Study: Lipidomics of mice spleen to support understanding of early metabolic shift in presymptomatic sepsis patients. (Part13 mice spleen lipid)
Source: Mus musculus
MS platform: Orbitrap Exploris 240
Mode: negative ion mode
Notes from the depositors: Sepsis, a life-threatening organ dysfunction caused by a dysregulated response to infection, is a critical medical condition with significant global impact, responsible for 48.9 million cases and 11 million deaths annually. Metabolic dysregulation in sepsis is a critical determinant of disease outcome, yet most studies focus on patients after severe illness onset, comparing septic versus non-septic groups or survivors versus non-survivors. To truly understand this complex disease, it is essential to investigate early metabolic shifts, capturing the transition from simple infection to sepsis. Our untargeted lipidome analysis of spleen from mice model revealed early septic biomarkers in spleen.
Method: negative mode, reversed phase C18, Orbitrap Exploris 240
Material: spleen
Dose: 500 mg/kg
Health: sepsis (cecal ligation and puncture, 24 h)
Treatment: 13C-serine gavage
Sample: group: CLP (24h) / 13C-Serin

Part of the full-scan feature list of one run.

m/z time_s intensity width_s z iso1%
1313.193 857 2.1e5 16 - -
1417.146 857 1.4e5 8 1 64
803.105 857 1.3e5 9 - -
804.107 857 1.1e5 8 - -
215.868 857 1.1e5 10 - -
968.194 857 3.7e5 5 - -
1357.189 857 3.4e5 20 1 61
938.685 857 2.8e5 4 1 61
875.145 857 2.3e5 9 - -
1144.206 857 1.9e5 4 1 101
1483.144 857 1.3e5 11 1 84
1268.176 859 9.2e5 3 1 88
1257.288 859 8.7e5 4 1 110
1266.173 859 5.4e5 3 1 100
1276.213 859 4.1e5 4 1 122
1258.152 859 3.2e5 4 1 83
1256.149 859 1.8e5 3 1 82
1242.240 859 1.2e5 6 - -
1308.276 860 1.3e5 6 1 110
219.845 861 2.1e5 11 - -
205.840 861 1.3e5 10 - -
207.837 861 1.3e5 9 - -
261.892 862 1.4e5 11 - -
221.842 862 1.2e5 10 - -
781.507 863 6.7e5 4 1 59
1422.178 863 5.4e5 7 1 114
791.536 863 4.9e5 4 1 39
1345.161 863 3.5e5 10 - -
646.611 863 2.6e5 3 1 38
1414.153 863 2.5e5 4 1 101
1347.160 863 2.1e5 14 1 70
1266.232 863 2.0e5 8 - -
762.579 863 1.9e5 5 - -
763.581 863 1.8e5 4 1 26
493.242 863 1.8e5 12 1 26
914.689 863 1.6e5 3 1 49
1268.232 863 1.4e5 8 - -
859.524 863 1.1e5 3 - -
771.479 863 7.8e5 5 1 49
806.596 863 5.0e5 4 1 57
1397.235 863 3.1e5 10 - -
1330.212 863 2.4e5 3 1 110
718.616 863 2.3e5 3 1 37
1453.259 863 1.6e5 5 - -
1413.152 863 1.5e5 5 - -
786.631 863 1.4e5 3 1 68
807.455 863 1.1e5 3 - -
1280.282 863 1.1e5 8 1 62
927.512 863 1.1e5 3 - -
1460.205 864 3.0e5 47 - -
1371.163 864 2.8e5 18 1 91
1343.162 864 1.7e5 12 - -
299.002 864 1.5e5 11 - -
800.617 864 1.4e5 5 1 57
986.646 864 1.4e5 3 1 48
341.049 864 1.1e5 10 - -
734.591 865 7.9e5 3 1 50
1307.186 865 7.8e5 17 1 113
873.677 865 6.1e5 4 1 54
1311.191 865 6.0e5 18 - -
1421.175 865 4.2e5 8 - -
992.662 865 3.7e5 4 1 64
1346.160 865 3.2e5 8 - -
679.582 865 2.1e5 3 - -
680.585 865 1.7e5 3 - -
914.641 865 1.7e5 3 - -
755.492 865 1.3e5 3 - -
745.465 865 1.2e5 3 1 70
941.660 865 1.2e5 3 - -
955.605 865 1.1e5 3 - -
1303.240 865 4.0e5 5 1 67
1344.162 865 2.4e5 9 - -
1223.227 865 1.6e5 6 1 106
1306.215 865 1.5e5 8 - -
1060.651 865 1.2e5 3 1 74
1301.244 866 2.6e5 5 1 108
1225.226 866 2.1e5 5 1 87
850.628 866 1.8e5 4 - -
1188.251 867 7.8e5 5 1 112
1097.201 867 6.3e5 5 1 107
1187.251 867 6.3e5 5 - -
1480.200 867 4.6e5 6 - -
1089.127 867 1.3e5 7 - -
1251.216 867 9.4e5 15 1 55
240.058 867 7.6e5 3 1 10
387.097 867 6.4e5 3 1 36
1484.235 867 5.5e5 7 1 122
1100.273 867 5.2e5 3 1 95
965.194 867 4.8e5 4 - -
1458.205 867 4.7e5 10 1 81
1368.154 867 3.9e5 10 1 95
1099.273 867 3.8e5 3 - -
1408.322 867 2.9e5 5 1 121
298.046 867 2.8e5 3 - -
1457.203 867 2.8e5 11 - -
1174.294 867 2.7e5 3 1 89
1173.289 867 2.2e5 3 - -
875.145 867 2.0e5 5 1 71
508.876 867 2.0e5 12 - -
1267.228 867 1.9e5 8 - -
299.044 867 1.8e5 3 - -
203.074 867 1.8e5 8 - -
1026.254 867 1.7e5 3 1 89
1025.252 867 1.5e5 3 - -
1431.324 867 1.3e5 3 - -
1264.141 867 1.2e5 5 1 96
1446.241 867 1.2e5 8 - -
1269.228 867 1.2e5 8 - -
1310.187 868 9.0e5 26 - -
241.056 868 7.1e5 3 - -
1295.224 868 6.8e5 11 - -
1421.346 868 5.2e5 3 1 137
1233.257 868 4.9e5 5 1 111
966.195 868 4.8e5 4 1 98
203.087 868 4.4e5 8 - -
514.893 868 2.7e5 7 - -
1298.221 868 2.6e5 9 - -
1494.261 868 2.6e5 5 1 115
226.966 868 2.0e5 200 - -
421.226 868 1.3e5 53 - -
372.901 868 1.3e5 16 - -
803.196 868 1.3e5 4 - -
572.852 868 1.2e5 9 - -
1475.208 868 8.9e5 6 1 126
1487.233 868 8.4e5 6 1 77
1340.260 868 3.2e5 9 1 76
1481.201 868 2.5e5 6 1 50
1474.206 869 5.8e5 6 - -
310.931 869 4.0e5 94 - -
368.889 869 1.5e5 75 - -
760.608 870 1.2e5 3 1 60
221.842 872 1.2e5 11 - -
1283.194 872 3.0e5 11 1 116
261.892 872 1.4e5 11 - -
1382.112 872 1.3e5 4 1 115
207.837 872 1.2e5 11 - -
1361.209 873 5.0e5 8 1 119
1285.194 873 5.0e5 11 1 79
1367.171 873 1.9e5 11 - -
1312.198 874 3.7e5 32 1 77
219.845 874 1.8e5 11 - -
762.622 874 1.6e5 3 1 45
1306.203 874 1.2e5 5 - -
684.607 874 4.3e5 4 1 53
711.626 874 2.5e5 5 1 54
1233.257 875 6.2e5 5 1 111
1162.164 875 3.2e5 6 1 41
1117.211 875 1.4e5 7 - -
668.620 875 1.3e5 3 1 60
1342.197 876 9.1e5 4 1 88
1331.306 876 6.2e5 4 1 101
1340.190 876 5.2e5 4 1 114
1352.231 876 4.3e5 4 1 72
1332.172 876 3.4e5 4 1 102
1350.232 876 2.9e5 5 1 103
1027.160 876 1.7e5 10 1 69
1330.170 876 1.6e5 4 1 117
1115.213 876 1.1e5 7 - -
1025.162 876 1.8e5 9 - -
1097.201 877 3.9e5 6 1 106
1223.228 877 2.0e5 6 1 121
748.402 877 1.9e5 4 1 49
1383.295 877 1.2e5 5 1 63
1301.244 878 2.9e5 6 1 120
205.840 878 1.4e5 11 - -
697.610 879 1.9e5 4 1 55
670.591 880 3.2e5 5 1 48
967.195 880 1.2e5 4 - -
1293.225 880 6.2e5 4 1 119
1482.342 880 2.0e5 4 1 139
1281.101 880 1.3e5 4 1 46
1248.306 880 1.2e5 4 - -
297.047 881 9.0e5 3 1 22
225.025 881 8.8e5 3 - -
378.918 881 4.5e5 92 - -
240.058 881 4.4e5 4 - -
241.056 881 3.7e5 3 - -
1173.288 881 3.7e5 4 1 104
203.087 881 3.6e5 4 - -
387.097 881 2.4e5 3 1 24
582.880 881 1.7e5 23 - -
1495.362 881 1.7e5 4 1 129
203.074 881 1.6e5 4 - -
1249.306 881 1.6e5 3 1 47
1471.121 881 1.5e5 3 - -
650.868 881 1.4e5 12 - -
1102.270 881 1.3e5 3 - -
877.215 881 1.2e5 3 1 57
952.235 881 1.1e5 3 - -
1218.135 882 8.5e5 5 - -
1397.237 882 8.0e5 11 1 109
1220.133 882 6.8e5 5 1 63
1217.135 882 6.8e5 5 - -
362.941 882 1.6e5 62 - -
1236.147 882 1.3e5 5 1 99
953.232 882 1.3e5 3 - -
1223.130 882 1.2e5 5 1 61
951.235 882 1.2e5 4 - -
743.139 882 5.4e5 6 1 69
890.685 882 1.2e5 5 1 63
1436.210 883 1.2e5 29 1 88
1299.172 884 1.4e5 3 1 113
1311.204 885 2.8e5 11 - -
1289.278 885 1.4e5 3 1 59
1375.246 885 1.4e5 8 1 86
1451.263 885 1.3e5 9 1 122
261.892 886 1.6e5 8 - -
219.845 886 1.9e5 9 - -
794.432 886 1.7e5 4 1 58
1434.215 886 1.2e5 20 1 121
785.535 886 1.2e5 4 - -
712.577 886 1.2e5 4 - -
713.575 887 5.2e5 3 1 39
784.403 887 2.9e5 5 1 43
221.842 887 1.6e5 8 - -
781.562 887 1.6e5 5 1 46
225.897 887 1.1e5 11 - -
1278.101 888 1.9e5 5 1 118
1277.100 888 1.5e5 9 - -
493.242 888 1.4e5 9 1 31
1174.290 888 1.8e5 5 1 113
1173.290 888 1.5e5 4 - -
299.002 888 1.3e5 9 - -
502.138 888 1.2e5 7 - -
205.840 888 1.2e5 9 - -
207.837 888 1.1e5 9 - -
1301.245 890 4.0e5 5 1 110
1225.226 890 3.2e5 5 1 79
1223.227 890 2.1e5 5 1 113
1416.221 890 6.7e5 3 1 83
1098.201 890 4.8e5 7 1 95
1097.201 890 4.2e5 7 - -
1414.224 890 3.6e5 3 1 126
1405.326 890 3.3e5 3 - -
1406.193 890 2.2e5 3 1 101
1424.252 890 1.9e5 3 1 112
875.144 890 1.5e5 6 1 71
1405.200 890 1.3e5 3 - -
1406.327 891 5.3e5 3 1 92
1312.210 891 2.6e5 12 - -
1443.188 891 1.6e5 21 - -
678.640 891 1.2e5 4 1 42
1253.217 892 2.4e5 16 1 50
1086.129 892 2.4e5 7 - -
1026.162 892 2.1e5 9 - -
1367.142 892 1.6e5 5 - -
1370.149 892 2.1e5 5 1 58
1439.194 892 1.7e5 23 1 141
313.078 893 9.0e5 3 1 21
297.047 893 6.2e5 3 - -
225.025 893 4.4e5 3 - -
240.059 893 1.6e5 3 - -
298.046 893 1.1e5 4 - -
241.056 893 1.1e5 3 - -
224.027 894 6.0e5 3 1 10
1337.268 894 5.1e5 17 1 128
711.625 895 5.9e5 4 1 47
762.622 895 2.6e5 4 1 40
1442.191 895 2.0e5 22 - -
707.612 896 1.4e5 3 1 41
1173.289 897 1.2e5 8 1 115
1303.243 898 2.1e5 5 - -
219.845 898 1.9e5 9 - -
1301.244 898 1.7e5 5 - -
461.116 898 1.4e5 6 1 36
207.837 898 1.4e5 8 - -
1453.260 898 1.3e5 11 1 80
1252.240 898 1.2e5 4 1 68
1099.201 899 3.1e5 4 1 53
1372.195 899 1.3e5 4 1 78
205.840 900 1.3e5 8 - -
261.892 901 1.5e5 8 - -
743.139 904 3.3e5 9 1 68
1278.302 904 1.6e5 11 - -
696.651 904 1.5e5 4 1 54
239.060 905 7.3e5 4 - -
313.078 905 5.3e5 4 1 23
224.027 905 4.0e5 3 - -
297.047 905 3.6e5 3 - -
225.025 905 3.0e5 3 - -
1280.300 905 1.2e5 12 1 65
1277.301 908 1.2e5 13 - -
1279.300 908 1.6e5 12 - -
207.837 909 1.4e5 8 - -
205.840 910 1.3e5 8 - -
1421.949 910 5.4e5 5 1 89
1471.961 910 4.4e5 7 1 94
1443.932 910 1.6e5 5 1 87
261.892 912 2.0e5 7 - -
263.889 912 1.3e5 7 - -
219.845 912 2.4e5 8 - -
221.842 912 1.6e5 7 - -
502.138 912 1.5e5 7 1 29
493.242 912 1.5e5 8 - -
299.002 912 1.3e5 9 - -
1469.946 914 6.6e5 4 1 86
313.078 915 3.7e5 5 1 20
297.047 915 2.1e5 4 - -
225.025 915 2.1e5 3 - -
239.060 916 5.3e5 5 - -
224.027 916 3.2e5 3 - -
1473.980 917 4.8e5 5 1 83
205.840 922 1.2e5 7 - -
1423.965 925 3.1e5 5 1 84
313.078 925 2.4e5 5 1 23
297.047 925 1.4e5 4 - -
224.027 926 1.8e5 3 1 9
225.025 926 1.4e5 4 - -
1471.962 927 4.2e5 5 1 91
1475.996 929 6.4e5 5 1 85
1497.977 929 1.1e5 5 1 64
207.837 931 1.2e5 8 - -
223.028 935 7.4e5 3 - -
1425.980 939 1.4e5 6 1 87
1451.996 940 5.7e5 5 1 87
1473.977 940 1.8e5 5 1 93
1478.011 941 3.5e5 5 1 89
223.028 944 5.3e5 4 - -
1427.997 953 1.1e5 5 1 83
1454.011 953 1.4e5 5 1 94
1053.884 992 1.8e5 4 1 67
491.359 1013 1.6e5 17 - -
377.273 1013 1.4e5 41 - -
502.138 1133 1.4e5 249 - -
339.200 1139 2.6e5 439 - -
261.892 1149 2.0e5 282 - -
263.889 1154 1.3e5 256 - -
323.909 1184 1.3e5 208 - -
299.919 1192 1.2e5 181 - -
394.891 1201 1.1e5 3 - -
469.913 1213 1.6e5 84 - -
308.917 1222 1.5e5 103 - -
401.925 1230 1.7e5 128 - -
333.938 1238 2.4e5 113 - -
394.890 1241 1.6e5 3 - -
265.951 1248 2.2e5 182 - -
231.932 1253 2.0e5 260 - -
367.906 1255 2.4e5 137 - -
296.890 1256 1.2e5 218 - -
435.894 1258 1.3e5 121 - -
568.840 1258 1.2e5 104 - -
306.919 1259 3.9e5 198 - -
238.932 1259 3.2e5 221 - -
374.906 1259 3.0e5 99 - -
442.894 1259 2.6e5 110 - -
605.888 1259 1.4e5 80 - -
578.869 1259 3.2e5 51 - -
510.881 1259 3.2e5 71 - -
714.843 1259 2.6e5 7 - -
646.856 1259 2.6e5 12 - -
850.818 1259 1.7e5 6 - -
537.901 1259 1.5e5 107 - -
215.868 1259 1.4e5 46 - -
741.860 1259 1.2e5 7 - -
512.878 1259 1.1e5 9 - -
580.866 1259 1.1e5 14 - -
439.888 1260 3.1e5 7 - -
711.838 1260 2.0e5 5 - -
782.830 1260 1.9e5 7 - -
352.912 1260 1.3e5 9 - -
217.866 1260 1.2e5 9 - -
235.926 1261 9.2e5 8 - -
202.079 1261 9.1e5 10 1 13
371.901 1261 4.3e5 7 - -
249.978 1261 3.9e5 53 - -
860.847 1261 3.4e5 5 1 13
702.877 1261 3.0e5 6 1 34
507.876 1261 2.4e5 7 - -
643.850 1261 2.4e5 5 - -
343.995 1261 2.3e5 22 - -
770.865 1261 2.2e5 6 1 28
575.863 1261 1.8e5 6 - -
779.824 1261 1.7e5 5 - -
847.812 1261 1.5e5 4 - -
503.881 1261 1.5e5 49 - -
662.834 1261 1.5e5 9 - -
730.820 1261 1.5e5 9 - -
906.840 1261 1.4e5 6 - -
915.799 1261 1.3e5 4 - -
757.833 1261 1.2e5 6 - -
673.874 1261 1.2e5 32 - -
656.885 1261 9.7e5 5 1 13
226.966 1261 9.2e5 11 1 14
672.859 1261 5.4e5 5 - -
536.884 1261 4.7e5 5 - -
566.903 1261 4.3e5 7 1 25
430.928 1261 4.1e5 7 1 19
634.890 1261 4.0e5 6 1 29
740.846 1261 4.0e5 5 - -
808.834 1261 3.3e5 5 1 27
203.087 1261 3.1e5 9 - -
498.915 1261 2.9e5 8 1 35
854.828 1261 2.7e5 6 - -
928.835 1261 2.5e5 5 - -
876.821 1261 2.4e5 5 1 36
838.852 1261 2.2e5 5 1 34
944.808 1261 2.0e5 5 1 39
598.854 1261 2.0e5 9 - -
866.796 1261 1.7e5 6 1 28
1012.797 1261 1.6e5 4 - -
